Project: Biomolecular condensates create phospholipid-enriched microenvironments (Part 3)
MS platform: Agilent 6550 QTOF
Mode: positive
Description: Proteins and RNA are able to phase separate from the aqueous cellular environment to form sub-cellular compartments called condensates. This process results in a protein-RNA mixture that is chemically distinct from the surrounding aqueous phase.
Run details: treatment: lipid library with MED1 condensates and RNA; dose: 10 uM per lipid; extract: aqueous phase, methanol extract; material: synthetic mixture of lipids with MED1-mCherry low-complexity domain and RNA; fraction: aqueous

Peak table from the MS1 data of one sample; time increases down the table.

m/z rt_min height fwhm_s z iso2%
229.179 27.79 1.6e4 16 - -
159.101 27.93 1.6e4 70 - -
137.059 28.00 1.4e4 14 - -
129.056 28.10 1.5e4 40 - -
185.117 28.12 1.4e4 16 - -
237.104 28.20 1.2e4 5 - -
241.180 28.25 1.4e4 8 - -
297.278 28.28 1.3e4 7 - -
358.222 28.33 1.5e4 40 - -
295.199 28.38 1.5e4 22 - -
229.179 28.38 1.3e4 9 - -
171.102 28.55 1.5e4 25 - -
351.151 28.56 1.3e4 9 - -
237.221 28.58 1.3e4 14 - -
229.179 28.59 1.4e4 9 - -
295.199 28.61 1.3e4 22 - -
157.122 28.71 1.4e4 7 - -
241.179 28.71 1.4e4 23 - -
351.151 28.71 1.4e4 6 - -
215.128 28.74 1.5e4 6 - -
